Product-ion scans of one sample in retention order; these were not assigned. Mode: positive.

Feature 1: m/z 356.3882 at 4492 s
104.1397 9
176.1751 6
177.1769 9
269.1773 5
296.1855 19
297.0681 9
298.2297 9
299.2222 8
300.3382 3
313.2488 4
314.2699 8
320.3146 5
321.2403 5
326.3106 4
339.3254 100

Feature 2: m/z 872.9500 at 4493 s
549.5186 9
573.6260 22
575.6252 14
577.6498 11
599.5972 5
601.5867 21
603.5596 25
636.7724 13
687.7944 17
756.7617 6
812.0809 6
812.8527 7
813.7852 4
814.7561 4
828.9740 3
830.7308 4
837.0547 6
838.0236 14
844.8809 6
854.9448 63
855.8966 100
857.0718 8
864.4288 5

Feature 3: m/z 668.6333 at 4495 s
283.3327 7
301.2654 5
303.3552 7
311.3431 7
369.4258 17
395.2065 5
416.1509 5
417.0613 8
426.3724 5
436.1263 8
523.5944 9
533.9961 5
534.8458 27
550.8166 100
552.3345 4
566.8870 23
607.8603 6
608.8425 22
609.8206 31
610.6060 15
613.3692 5
623.6702 6
624.5455 5
632.6385 5
649.9699 41
650.7092 69
651.5621 25
659.6277 5

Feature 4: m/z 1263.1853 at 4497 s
353.4104 4
391.4396 3
449.4851 4
463.4496 3
483.4372 6
528.6364 4
545.5723 7
546.8658 3
624.6014 3
626.6545 3
656.8893 4
723.9499 4
750.9338 5
756.8715 3
768.9402 3
871.9552 3
890.8881 3
955.0402 4
968.1829 6
1023.2913 4
1078.2035 4
1096.2375 5
1165.1553 4
1175.2689 5
1228.6263 8
1233.9620 3
1246.7167 28
1247.3829 100

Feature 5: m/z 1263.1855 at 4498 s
285.2662 4
341.3755 6
353.3777 3
477.5567 6
549.6432 4
589.1974 4
599.6250 3
613.8170 3
625.6592 3
707.7759 5
817.8125 7
892.1365 4
939.9961 3
960.0801 5
1022.0376 4
1090.1699 7
1164.2157 3
1233.9789 4
1245.5406 19
1246.3566 100
1247.3407 3

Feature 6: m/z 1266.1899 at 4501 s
257.2453 8
314.3289 8
448.5219 7
601.3999 7
669.7866 7
750.8516 10
758.3218 7
794.0144 6
908.8125 7
1011.6891 10
1014.9429 10
1031.6796 8
1067.1445 8
1070.1110 7
1099.5337 6
1105.1577 8
1125.2832 9
1140.1451 10
1141.0143 9
1161.4171 10
1206.4333 35
1220.5741 9
1230.2994 8
1232.6016 7
1236.1074 12
1247.3447 6
1248.3837 75
1249.2975 100

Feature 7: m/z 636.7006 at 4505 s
356.4182 100
618.7619 17
619.7269 5

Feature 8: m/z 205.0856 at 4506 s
100.9759 3
110.1510 4
121.1124 4
130.1697 11
135.1159 16
146.1298 4
147.1702 5
149.0925 100
163.1267 97
177.1774 4
187.1459 50

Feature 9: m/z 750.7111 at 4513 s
361.3319 11
364.2715 9
369.3322 98
382.2626 15
390.2859 42
412.3284 10
517.9614 15
589.1532 11
595.8171 11
626.7744 24
656.2333 9
662.7522 9
665.3521 9
690.5980 17
691.4747 15
692.5833 16
704.8025 13
707.6503 89
708.6228 17
714.7192 12
715.5476 14
720.3643 9
722.3395 13
732.0165 20
732.7507 100
733.5902 69
734.2126 15
742.2983 9

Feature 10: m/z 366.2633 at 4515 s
132.1736 10
142.0870 8
207.0932 4
237.1361 4
241.2148 3
256.3079 5
261.1217 4
276.2551 5
279.1797 6
284.1924 6
286.3132 5
288.2617 4
303.3030 4
304.1570 11
306.1428 42
307.2218 13
308.2184 15
309.0644 55
310.2214 4
320.1969 5
321.2480 5
323.3752 8
324.3208 6
325.0973 4
330.3740 6
348.3451 100
349.3316 39
350.1305 4

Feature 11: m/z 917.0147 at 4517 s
95.0851 5
97.1018 6
300.3255 5
356.3887 6
411.7726 4
421.0234 4
433.0340 4
611.0398 4
728.0158 3
764.7021 4
898.9899 5
913.4075 3
917.0150 100

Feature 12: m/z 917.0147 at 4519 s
309.3145 4
342.3881 5
562.8733 3
577.3364 6
594.7233 4
603.6857 3
605.8488 6
617.6327 5
843.0343 5
857.0387 6
858.7446 5
863.8191 6
873.0779 3
880.9672 4
881.9313 15
885.2067 3
899.0852 63
900.0448 100
901.1125 7

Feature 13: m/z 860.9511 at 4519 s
184.0731 1
272.2933 1
282.3149 2
296.3304 6
300.3254 23
328.3574 1
338.3781 2
352.3933 3
356.3881 13
842.9415 4
860.9507 100

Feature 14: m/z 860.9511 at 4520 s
282.2437 4
296.3680 5
352.3838 4
356.3882 26
357.4368 4
605.5452 5
608.4880 4
609.4548 3
773.5221 5
800.5873 5
801.7428 4
802.7256 4
815.2042 4
842.9833 68
843.9686 100

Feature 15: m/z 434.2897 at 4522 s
127.1435 11
141.0481 26
142.1091 22
156.0952 9
212.9845 9
276.2204 13
290.2609 31
293.3034 10
308.3181 15
311.3218 10
316.0182 9
321.0403 15
322.0392 25
322.9901 40
335.1755 20
348.1911 12
349.1174 14
350.0851 9
362.4158 8
374.2472 21
376.1714 39
377.1884 11
391.1299 9
392.2652 13
398.2544 21
399.3175 28
416.1875 98
417.3224 100

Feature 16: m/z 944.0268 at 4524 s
370.4020 4
645.5386 4
662.8260 3
782.7335 5
783.5508 5
884.8687 9
885.9161 3
887.1041 8
908.8651 3
909.9487 7
913.1647 4
927.0338 73
928.0354 100
928.9677 4
936.4670 5

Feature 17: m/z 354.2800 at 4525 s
103.0484 100
118.0734 38
175.0804 67
336.1581 8
337.2377 37

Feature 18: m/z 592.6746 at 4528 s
591.6633 16
592.4347 1
592.4842 1
592.6755 100
592.8580 1
592.9034 1

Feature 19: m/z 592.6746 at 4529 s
574.5095 100
575.4686 81

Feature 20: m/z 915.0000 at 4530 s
450.4256 3
590.7608 5
591.4828 8
617.7943 3
630.7212 5
631.6437 5
658.6637 3
767.0612 4
795.2765 4
796.1986 4
817.0973 4
827.8318 4
830.7421 4
854.3668 13
855.7606 11
856.7505 6
857.4587 5
870.9438 6
879.0140 13
880.1124 23
883.2305 5
885.5173 4
897.1293 70
898.0627 100

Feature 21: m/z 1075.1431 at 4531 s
580.4036 3
660.5356 3
661.6053 3
747.9144 4
752.9761 4
872.2914 3
938.1766 4
964.1890 4
990.4608 6
992.1882 3
998.0536 33
999.0490 3
1010.2260 10
1014.9604 9
1015.8102 4
1017.0315 7
1022.4308 6
1025.1168 4
1027.8447 100
1028.6024 6
1029.5182 5
1033.1700 4
1039.2209 4
1040.1315 14
1057.1715 29
1058.0654 25
1059.1144 5

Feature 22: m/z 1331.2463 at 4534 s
340.1796 4
347.3103 4
395.4758 4
475.4185 3
478.5333 4
518.6721 3
559.6255 3
627.5390 3
659.8759 3
669.5057 3
681.6818 3
686.7925 3
712.8862 3
824.8680 4
875.9142 4
987.1774 4
1023.1534 5
1027.0028 4
1091.2258 3
1159.2013 7
1165.1931 4
1231.5769 3
1233.1322 6
1272.3914 9
1273.3064 4
1274.3645 8
1314.4369 23
1315.4027 100

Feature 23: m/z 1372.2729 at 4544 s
476.5068 12
559.4425 12
760.8333 13
876.9596 11
993.3383 13
994.8503 14
1014.0363 12
1030.1309 12
1059.2097 23
1119.3656 18
1214.1848 13
1234.9445 15
1255.8116 15
1260.4905 12
1269.4714 19
1295.7488 18
1296.9843 13
1304.0710 14
1305.1759 14
1313.8401 19
1315.4918 21
1327.3378 12
1333.9105 20
1341.4324 14
1345.6464 17
1354.7565 37
1355.4412 100
1356.5828 69

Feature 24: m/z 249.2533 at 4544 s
118.1225 39
132.1381 100
192.1377 5

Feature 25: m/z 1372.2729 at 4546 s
486.4187 13
587.6266 16
813.7754 13
980.0571 15
991.6998 22
1070.5270 28
1079.8427 14
1118.9601 21
1125.4658 14
1133.5687 13
1137.0171 14
1146.5341 18
1161.9427 16
1176.0518 17
1190.7549 17
1200.3987 18
1236.0186 21
1280.2180 40
1284.6459 13
1292.4716 24
1313.4917 29
1314.4971 31
1315.8253 13
1336.4673 15
1337.4109 21
1352.9426 36
1354.3529 100
1355.3848 22

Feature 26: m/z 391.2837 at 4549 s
71.0988 13
113.0937 34
149.0106 100
166.9975 20
261.0615 22
279.1146 97
279.7561 3
373.2471 5

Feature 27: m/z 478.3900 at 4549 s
263.9015 4
304.9036 16
322.9141 31
360.8383 30
418.8557 9
419.8518 100
437.8640 3

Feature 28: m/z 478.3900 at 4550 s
256.1226 7
329.3618 5
337.2233 5
361.0043 27
393.3092 6
401.3957 4
403.3548 4
404.3517 6
405.2693 5
415.2910 7
418.1610 32
418.9763 26
420.1026 35
421.1761 5
422.3614 9
432.3447 8
433.3620 9
434.2810 8
436.5138 17
437.2292 8
442.5082 17
443.4477 11
444.3389 5
459.5175 11
460.3689 100
461.4075 60
462.2383 6
469.4708 11

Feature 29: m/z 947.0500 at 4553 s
266.9250 3
862.7987 4
886.9282 5
928.9688 35
930.0990 100
930.8488 6

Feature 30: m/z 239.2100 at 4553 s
124.0835 23
125.0846 4
126.1144 4
138.0596 15
139.0880 20
140.0889 8
164.1472 11
166.1798 24
167.1329 15
178.1705 6
179.0537 11
182.1591 45
195.0015 4
196.1078 28
197.0530 12
221.1722 100
222.1227 37

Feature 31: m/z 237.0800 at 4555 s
116.9679 36
134.9784 4
195.0358 100
237.0827 13

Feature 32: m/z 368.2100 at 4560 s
132.0810 100
308.2143 4
310.0903 5
350.1834 12
351.2495 4

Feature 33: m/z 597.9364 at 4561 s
171.1078 8
258.2634 8
311.3765 6
352.3918 5
383.2225 5
385.6801 6
428.3790 9
443.3316 5
453.4740 6
493.3409 5
512.4156 7
537.7620 38
538.7607 23
539.8618 12
540.4879 31
552.7503 11
554.4271 8
555.6921 12
556.8456 6
562.5519 10
565.4615 5
576.1203 11
577.0548 12
579.6049 55
580.5723 100
581.5085 69
588.6846 8
589.9852 9

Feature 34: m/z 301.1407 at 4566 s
111.0710 7
138.1535 7
139.1102 12
173.1978 15
175.0941 16
202.2348 8
203.2432 15
204.0115 8
213.1790 8
221.1298 9
225.1993 6
228.2327 17
230.1674 8
232.8929 8
242.1779 30
244.1972 17
245.2373 25
255.2950 38
256.1761 11
257.2424 55
259.2714 15
260.1270 7
265.3221 11
266.8867 8
269.3066 11
271.2169 6
283.2755 100
284.0994 51

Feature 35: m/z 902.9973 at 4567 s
577.5798 5
590.8115 5
591.7645 3
601.6852 5
603.5848 100
604.5266 4
605.6669 5
629.5975 6
867.8729 3
885.1354 23
886.0775 55

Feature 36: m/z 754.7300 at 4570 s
363.3865 14
364.2902 97
365.3520 17
390.3560 44
391.2987 43
392.3881 66
481.5058 22
495.5488 36
509.5893 43
523.6123 14
537.6465 15
549.3278 11
571.7104 11
608.6934 23
609.6981 33
610.5500 9
623.8209 41
636.7706 24
637.8894 80
670.3661 16
680.5292 10
694.7153 24
695.4830 84
696.5878 41
697.3977 8
712.7352 10
736.6891 100
737.7372 24

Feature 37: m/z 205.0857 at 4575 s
97.0308 3
101.1394 3
104.0877 44
105.1042 5
107.0724 7
109.1152 14
117.1062 6
119.0226 5
144.1163 6
145.1796 7
146.9816 23
148.1304 10
149.0821 77
153.1987 4
160.0445 9
163.0213 100
164.0061 8
177.1008 16
177.8693 3
187.0527 81
188.1257 38
195.1572 3

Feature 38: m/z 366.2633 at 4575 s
91.9175 32
93.0663 29
131.9370 31
132.9425 38
164.9835 36
201.1577 35
228.7939 32
261.0602 33
262.0537 32
266.1932 25
266.2139 26
267.9810 41
268.2998 87
270.0727 32
280.9037 63
280.9190 63
308.9718 26
309.0098 100

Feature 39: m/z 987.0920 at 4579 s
603.6389 3
687.8224 9
968.0477 7
969.2869 40
970.0908 100

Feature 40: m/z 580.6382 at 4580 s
296.3357 16
324.3793 19
562.7256 100
563.7266 70

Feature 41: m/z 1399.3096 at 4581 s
353.3835 4
367.2320 3
407.4222 4
423.4034 4
477.5179 4
531.8747 5
643.6664 4
961.0686 4
1159.3011 5
1227.3639 8
1301.2549 7
1341.6504 3
1382.3055 5
1383.4022 100

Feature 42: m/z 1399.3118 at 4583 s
327.1770 3
393.4692 3
415.3772 3
421.3521 5
449.5143 3
545.5673 4
613.7123 6
653.7195 3
667.6752 5
687.7756 3
749.9014 4
755.8831 3
831.9836 5
886.0033 3
899.9788 3
967.9209 4
1022.0945 4
1090.1339 4
1146.0879 3
1226.3506 4
1300.4272 6
1381.5511 11
1382.4417 100
1383.5931 4

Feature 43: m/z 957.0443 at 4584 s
95.0851 8
109.1018 7
184.0730 16
204.1374 5
252.1746 6
274.8101 6
300.7650 5
350.7634 5
396.2902 5
474.3431 5
636.7044 9
715.4730 6
879.1135 6
938.9868 7
957.0522 100

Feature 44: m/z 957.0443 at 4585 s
603.6780 11
604.6832 6
605.7120 11
631.7936 6
648.4696 5
657.6406 20
683.7292 5
704.7960 6
729.0083 7
774.2600 5
808.8606 5
810.7568 8
814.2515 9
854.0210 5
871.7869 9
872.5620 5
878.2977 5
882.9438 6
896.3588 8
897.0958 18
898.2177 9
915.0840 9
921.4376 6
922.0741 32
922.9115 7
939.0144 90
940.0792 100
940.9442 9

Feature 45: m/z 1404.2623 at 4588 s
261.0033 42
332.0101 37
418.9016 50
499.1187 40
524.7921 41
579.4692 41
589.7385 44
627.0170 44
806.4960 43
819.5109 39
1034.5859 50
1175.4442 40
1262.6544 52
1269.8341 95
1404.2448 100

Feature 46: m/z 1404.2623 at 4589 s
995.1028 22
1209.9005 19
1331.6794 28
1339.4855 24
1345.5806 37
1358.4780 22
1369.3158 23
1387.0387 91
1387.7611 100

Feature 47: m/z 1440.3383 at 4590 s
813.9238 32
824.8029 51
846.5490 40
854.8121 42
876.1295 61
915.0613 46
936.1044 38
1061.4033 46
1070.8738 46
1073.0314 40
1111.2351 44
1156.2842 33
1188.6409 38
1190.0109 70
1281.1770 54
1305.1796 55
1314.4149 46
1319.1804 49
1333.9523 71
1355.2773 100
1355.9915 48
1383.1315 36
1385.5010 46
1399.5057 66
1405.4348 34
1422.6072 38
1423.3888 69
1424.1123 69

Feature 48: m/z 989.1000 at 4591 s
603.6517 5
604.5372 7
625.7151 4
661.9943 4
688.8994 5
689.6987 6
787.6172 4
849.3318 5
857.9570 5
868.6569 5
882.0876 4
891.9760 5
903.8926 7
904.6888 5
908.2039 5
927.5730 4
928.9957 13
929.8878 4
931.1572 8
940.5580 5
944.7948 7
953.9225 23
954.9535 4
970.2831 12
971.2766 58
972.1412 100
972.8550 7
989.0975 87

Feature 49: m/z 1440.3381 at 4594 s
536.7642 22
564.7883 39
575.6444 27
605.2075 30
847.7079 30
875.5763 20
905.0818 29
905.8746 28
946.9922 36
996.8871 24
1035.0533 21
1069.8036 22
1071.9991 29
1100.8893 20
1188.2194 29
1200.2260 27
1252.9850 35
1359.0847 30
1381.9674 60
1385.3538 29
1394.6595 36
1396.3354 20
1397.3414 20
1404.1538 39
1408.6595 25
1410.5747 31
1414.5775 57
1423.1306 100

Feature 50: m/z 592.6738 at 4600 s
591.6628 22
592.3867 1
592.4351 1
592.5122 1
592.6750 100
592.8664 1

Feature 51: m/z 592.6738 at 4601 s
533.1283 50
574.6346 60
575.4336 100

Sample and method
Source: Homo sapiens
MS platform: LTQ Orbitrap Velos
Preparation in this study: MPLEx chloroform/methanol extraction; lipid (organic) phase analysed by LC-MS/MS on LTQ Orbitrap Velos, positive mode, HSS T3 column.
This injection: time: 0 h; treatment: icMERS-CoV infection; extract: MPLEx chloroform/methanol, organic phase; method: lipidomics, positive mode, LTQ Orbitrap Velos, HSS T3 column; material: primary human airway epithelial cells
Project: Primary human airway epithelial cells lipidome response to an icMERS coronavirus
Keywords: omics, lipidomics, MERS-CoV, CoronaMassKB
